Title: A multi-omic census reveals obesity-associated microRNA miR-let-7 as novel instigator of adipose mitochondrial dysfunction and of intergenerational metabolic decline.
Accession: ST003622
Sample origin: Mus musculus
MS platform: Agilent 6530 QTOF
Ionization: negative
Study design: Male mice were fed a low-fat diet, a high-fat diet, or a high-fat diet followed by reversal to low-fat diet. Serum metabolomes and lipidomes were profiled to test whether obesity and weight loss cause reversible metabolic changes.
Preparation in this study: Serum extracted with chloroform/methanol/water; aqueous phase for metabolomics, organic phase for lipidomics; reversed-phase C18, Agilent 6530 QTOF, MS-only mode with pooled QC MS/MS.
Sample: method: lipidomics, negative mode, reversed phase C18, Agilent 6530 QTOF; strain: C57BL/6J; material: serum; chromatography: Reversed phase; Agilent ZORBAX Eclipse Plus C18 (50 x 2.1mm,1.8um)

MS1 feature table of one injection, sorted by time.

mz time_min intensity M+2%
916.700 6.73 1.1e3 -
487.303 6.73 1.1e3 -
788.559 6.73 1.1e3 -
358.996 6.74 1.7e3 -
253.031 6.74 1.5e3 -
449.000 6.74 1.3e3 -
101.019 6.74 1.2e3 -
889.671 6.74 1.1e3 -
908.652 6.75 2.5e3 -
940.669 6.75 2.3e3 -
968.699 6.75 2.0e3 -
217.121 6.75 1.9e3 -
802.631 6.75 1.3e3 -
447.030 6.75 1.2e3 -
212.100 6.75 1.1e3 -
862.652 6.76 2.2e3 52
886.692 6.76 1.9e3 -
936.674 6.76 1.6e3 42
482.150 6.76 1.3e3 -
728.559 6.76 2.9e3 -
409.308 6.76 1.6e3 -
179.056 6.77 2.0e3 -
670.597 6.79 1.7e3 -
225.005 6.79 1.7e3 -
223.139 6.80 2.0e3 -
899.654 6.80 1.1e3 -
640.581 6.80 1.1e3 -
378.098 6.80 1.0e3 -
666.602 6.81 2.1e3 -
912.661 6.81 1.3e3 -
101.002 6.81 2.2e3 -
396.391 6.81 2.0e3 -
790.574 6.81 1.2e3 -
766.573 6.81 1.0e3 -
197.961 6.82 1.3e3 -
321.001 6.82 1.3e3 -
421.156 6.83 2.5e3 -
499.170 6.83 2.4e3 -
134.045 6.83 1.5e3 -
397.225 6.83 1.2e3 -
353.202 6.84 2.0e3 -
676.584 6.84 1.8e3 -
269.091 6.84 1.6e3 -
477.391 6.84 1.5e3 -
812.586 6.84 1.4e3 -
195.083 6.84 1.4e3 -
812.578 6.86 1.4e3 -
155.000 6.86 1.9e3 -
423.144 6.86 1.7e3 -
441.001 6.86 1.1e3 -
403.118 6.87 1.0e3 -
269.244 6.88 1.2e3 -
623.570 6.89 2.7e3 -
362.980 6.89 1.2e3 -
113.070 6.90 2.7e3 -
875.661 6.90 2.2e3 -
873.021 6.90 1.3e3 -
417.032 6.90 1.2e3 -
956.663 6.90 1.1e3 -
695.535 6.91 2.8e3 -
337.228 6.91 1.6e3 -
221.000 6.91 1.3e3 -
856.677 6.91 1.3e3 -
470.030 6.91 1.2e3 -
696.607 6.92 1.6e3 -
311.167 6.92 1.4e3 -
227.203 6.92 1.1e3 -
489.279 6.93 2.2e3 -
202.028 6.93 1.3e3 -
520.909 6.94 1.0e3 -
785.005 6.95 1.5e3 -
305.214 6.96 2.2e3 -
284.265 6.96 1.1e3 -
941.691 6.96 2.3e3 -
358.999 6.96 1.3e3 -
423.149 6.96 1.3e3 -
280.979 6.96 1.2e3 -
906.664 6.97 1.3e3 -
903.696 6.98 2.1e3 -
1023.696 6.98 1.1e3 -
1173.762 6.99 1.9e3 -
842.988 6.99 1.5e3 -
882.660 6.99 1.4e3 -
841.633 6.99 1.3e3 -
864.653 7.00 2.9e3 -
910.659 7.00 1.4e3 -
219.002 7.00 1.1e3 -
904.692 7.00 1.7e3 -
202.033 7.00 1.1e3 -
454.120 7.00 1.1e3 -
900.669 7.01 1.7e3 -
850.647 7.01 1.5e3 -
956.697 7.02 1.1e3 -
850.653 7.03 1.5e3 -
195.081 7.03 1.3e3 -
269.091 7.03 1.3e3 -
844.936 7.05 1.1e3 -
754.574 7.05 2.0e3 -
121.030 7.05 1.6e3 -
867.651 7.06 1.4e3 -
225.012 7.06 1.3e3 -
277.184 7.07 1.9e3 -
722.550 7.07 1.3e3 -
487.301 7.07 1.1e3 -
812.662 7.08 2.3e3 -
725.538 7.08 1.1e3 -
409.399 7.08 1.1e3 -
677.528 7.09 1.6e3 -
884.577 7.10 2.0e3 -
415.307 7.10 1.1e3 -
227.199 7.10 1.4e3 -
701.533 7.11 1.1e3 -
860.578 7.12 1.8e3 -
794.613 7.12 1.5e3 -
352.210 7.12 1.1e3 -
220.995 7.13 1.5e3 -
887.599 7.13 1.5e3 -
219.004 7.13 1.4e3 -
838.596 7.13 1.2e3 66
716.595 7.14 1.6e3 46
880.665 7.14 1.3e3 -
325.182 7.14 1.2e3 -
828.592 7.15 1.6e3 -
423.140 7.15 1.3e3 -
409.402 7.15 1.3e3 -
130.944 7.15 1.2e3 -
863.603 7.15 1.2e3 -
375.179 7.15 1.2e3 -
311.166 7.15 1.4e3 -
159.077 7.15 1.4e3 -
403.120 7.15 1.2e3 -
217.121 7.16 2.3e3 -
277.186 7.16 1.8e3 -
283.036 7.16 1.6e3 -
101.018 7.16 1.4e3 -
886.596 7.17 2.5e3 -
655.589 7.17 2.0e3 -
269.088 7.17 1.4e3 -
862.594 7.18 2.5e3 -
130.943 7.18 1.5e3 -
1198.761 7.18 1.2e3 -
397.224 7.19 1.4e3 -
161.044 7.19 1.1e3 -
628.542 7.20 2.4e3 40
682.616 7.20 1.1e3 -
1197.758 7.20 1.8e3 -
900.673 7.20 1.2e3 -
374.992 7.21 2.3e3 -
202.028 7.21 1.4e3 -
706.566 7.21 1.3e3 -
146.967 7.21 1.3e3 -
470.031 7.21 1.2e3 -
365.028 7.21 1.1e3 -
220.996 7.22 1.5e3 -
706.558 7.22 1.2e3 -
169.062 7.22 1.1e3 -
181.069 7.23 1.5e3 -
499.170 7.24 1.8e3 -
403.004 7.24 1.4e3 -
283.031 7.25 1.8e3 -
572.430 7.25 1.8e3 -
288.014 7.25 1.3e3 -
546.018 7.25 1.1e3 -
444.982 7.25 1.2e3 -
710.625 7.26 1.4e3 -
160.060 7.26 1.3e3 -
530.999 7.26 1.1e3 -
806.602 7.27 2.5e3 -
283.034 7.28 1.7e3 -
682.593 7.28 1.5e3 -
365.034 7.28 1.2e3 -
154.999 7.29 2.2e3 -
195.084 7.29 1.4e3 -
422.134 7.29 2.1e3 -
241.214 7.29 1.3e3 -
807.606 7.29 1.2e3 -
300.008 7.30 1.9e3 -
708.611 7.30 1.7e3 -
423.143 7.30 1.4e3 -
401.136 7.30 1.4e3 -
511.348 7.30 1.2e3 -
202.031 7.30 1.1e3 -
849.660 7.30 1.1e3 -
618.581 7.31 2.7e3 -
886.695 7.31 2.3e3 -
269.091 7.31 1.5e3 -
1038.715 7.32 1.6e3 -
797.036 7.32 1.1e3 -
397.228 7.32 1.1e3 -
733.579 7.33 1.7e3 -
878.672 7.33 1.1e3 -
504.999 7.33 1.1e3 -
365.030 7.33 1.1e3 -
860.671 7.34 2.6e3 -
887.697 7.34 1.5e3 -
352.213 7.34 1.4e3 -
1119.715 7.34 1.3e3 -
447.026 7.34 1.1e3 -
430.156 7.34 1.0e3 -
697.542 7.34 2.4e3 -
1037.712 7.34 2.2e3 -
223.139 7.34 1.9e3 -
888.704 7.34 1.5e3 -
942.685 7.34 1.3e3 -
113.070 7.35 2.6e3 -
283.029 7.35 1.9e3 -
864.662 7.35 1.5e3 -
916.709 7.35 1.4e3 -
195.082 7.35 1.3e3 -
970.713 7.35 1.3e3 -
415.304 7.35 1.2e3 -
138.019 7.36 1.5e3 -
284.266 7.36 1.1e3 -
240.095 7.36 1.1e3 -
225.017 7.37 1.6e3 -
375.178 7.38 1.3e3 -
865.663 7.38 1.2e3 -
485.005 7.39 1.1e3 -
956.976 7.39 1.9e3 -
121.031 7.39 1.6e3 -
202.034 7.39 1.1e3 -
422.131 7.40 2.2e3 -
233.028 7.40 1.7e3 -
520.909 7.40 1.2e3 -
826.676 7.41 2.9e3 -
269.088 7.42 1.4e3 -
341.109 7.43 2.2e3 -
782.617 7.43 1.4e3 -
482.149 7.43 1.2e3 -
657.566 7.43 1.1e3 -
113.070 7.44 2.6e3 -
388.029 7.44 2.2e3 -
225.011 7.44 1.3e3 -
737.591 7.44 1.2e3 -
269.245 7.44 1.3e3 -
669.000 7.44 1.2e3 -
301.003 7.44 1.1e3 -
307.025 7.44 1.1e3 -
655.572 7.46 1.8e3 -
382.011 7.46 1.5e3 -
309.174 7.47 2.8e3 -
223.140 7.48 2.0e3 -
277.183 7.48 1.5e3 -
708.600 7.49 1.6e3 -
808.639 7.49 1.5e3 -
203.027 7.49 1.3e3 -
234.974 7.49 1.3e3 -
730.611 7.49 1.2e3 -
397.225 7.49 1.2e3 -
701.603 7.50 2.8e3 -
440.999 7.50 1.5e3 -
727.611 7.50 1.4e3 -
227.200 7.50 1.3e3 -
283.030 7.51 2.2e3 -
734.624 7.51 1.2e3 -
233.028 7.52 1.5e3 -
195.081 7.52 1.1e3 -
644.592 7.53 2.5e3 -
159.075 7.54 1.5e3 -
651.602 7.55 1.3e3 -
642.557 7.56 2.3e3 -
727.623 7.57 2.9e3 -
681.594 7.57 1.6e3 -
652.596 7.57 1.1e3 -
656.885 7.57 1.1e3 -
702.601 7.58 2.3e3 -
720.580 7.58 1.3e3 -
423.143 7.58 1.2e3 -
784.655 7.58 1.2e3 -
520.908 7.58 1.2e3 -
824.607 7.59 1.3e3 -
98.940 7.59 1.2e3 -
485.005 7.59 1.1e3 -
438.967 7.59 1.0e3 -
376.103 7.60 1.6e3 -
287.990 7.60 1.2e3 -
219.008 7.60 1.1e3 -
423.418 7.62 2.3e3 -
530.999 7.62 1.4e3 -
670.576 7.63 1.9e3 -
746.589 7.63 1.8e3 -
632.596 7.63 1.5e3 -
695.601 7.63 2.0e3 -
202.031 7.63 1.4e3 -
892.683 7.65 1.9e3 -
225.013 7.65 1.3e3 -
873.024 7.65 1.3e3 -
810.989 7.65 1.1e3 -
808.626 7.66 1.6e3 -
382.015 7.66 1.4e3 -
444.982 7.66 1.2e3 -
930.725 7.67 2.5e3 40
856.687 7.67 2.0e3 -
869.664 7.67 1.1e3 -
283.033 7.68 1.9e3 -
301.006 7.68 1.2e3 -
485.008 7.69 1.2e3 -
833.008 7.69 1.1e3 -
253.031 7.70 1.5e3 -
401.132 7.70 1.1e3 -
121.033 7.71 1.3e3 -
171.098 7.71 1.0e3 -
455.016 7.72 2.2e3 -
159.076 7.72 1.5e3 -
150.998 7.72 1.5e3 -
960.742 7.73 2.2e3 -
283.029 7.73 1.8e3 -
179.055 7.73 1.3e3 -
203.025 7.74 1.4e3 -
276.990 7.75 2.3e3 -
746.609 7.75 1.3e3 -
447.030 7.75 1.2e3 -
202.035 7.75 1.1e3 -
233.027 7.76 1.7e3 -
520.907 7.76 1.6e3 -
197.962 7.76 1.5e3 -
233.030 7.77 1.5e3 -
234.973 7.77 1.1e3 -
223.138 7.78 2.0e3 -
668.603 7.78 1.9e3 -
822.643 7.78 1.6e3 -
280.978 7.78 1.5e3 -
155.028 7.78 1.2e3 -
415.305 7.78 1.2e3 -
352.213 7.78 1.1e3 -
772.662 7.78 1.1e3 -
744.628 7.79 1.8e3 62
796.632 7.79 1.3e3 -
202.032 7.79 1.3e3 -
567.009 7.79 1.1e3 -
337.230 7.80 1.8e3 -
832.622 7.80 1.4e3 -
375.178 7.80 1.3e3 -
766.617 7.81 2.9e3 -
715.622 7.81 2.1e3 -
288.016 7.81 1.3e3 -
305.214 7.82 2.6e3 -
718.612 7.82 1.6e3 -
325.182 7.82 1.1e3 -
986.756 7.83 2.8e3 -
134.045 7.83 1.4e3 -
742.647 7.83 1.3e3 -
474.400 7.83 1.1e3 -
301.006 7.83 1.1e3 -
1010.757 7.83 2.5e3 -
423.142 7.83 1.1e3 -
227.199 7.84 1.7e3 -
690.600 7.84 1.3e3 -
716.613 7.84 1.2e3 -
139.007 7.84 1.1e3 -
987.762 7.85 2.0e3 -
277.182 7.85 1.9e3 -
276.994 7.85 1.8e3 -
269.245 7.85 1.6e3 -
319.229 7.85 1.2e3 -
219.008 7.86 1.7e3 -
234.974 7.86 1.4e3 -
485.002 7.86 1.3e3 -
155.000 7.87 2.0e3 -
714.639 7.87 1.4e3 -
241.215 7.87 1.3e3 -
681.915 7.87 1.2e3 -
202.031 7.88 1.5e3 -
311.168 7.88 1.5e3 -
656.880 7.88 1.2e3 -
233.027 7.88 1.1e3 -
353.205 7.89 1.6e3 -
98.938 7.89 1.2e3 -
738.657 7.90 2.4e3 -
714.629 7.90 1.1e3 -
487.302 7.91 1.1e3 -
444.983 7.92 1.5e3 -
520.907 7.93 1.2e3 -
546.017 7.93 1.2e3 -
179.058 7.93 1.0e3 -
613.003 7.94 1.6e3 -
225.019 7.94 1.5e3 -
269.085 7.94 1.5e3 -
423.135 7.94 1.2e3 -
283.031 7.96 2.1e3 -
520.968 7.97 1.1e3 -
220.998 7.99 1.8e3 -
440.995 7.99 1.4e3 -
684.976 7.99 1.1e3 -
365.029 8.00 1.3e3 -
288.010 8.00 1.2e3 -
195.085 8.01 1.0e3 -
179.054 8.02 1.2e3 -
161.045 8.02 1.1e3 -
240.094 8.02 1.1e3 -
297.241 8.02 1.0e3 -
765.624 8.03 1.0e3 -
113.070 8.04 2.6e3 -
217.121 8.04 2.5e3 -
309.177 8.05 1.6e3 -
403.119 8.05 1.2e3 -
340.121 8.05 1.1e3 -
223.140 8.06 2.2e3 -
423.135 8.06 1.2e3 -
685.602 8.07 2.4e3 -
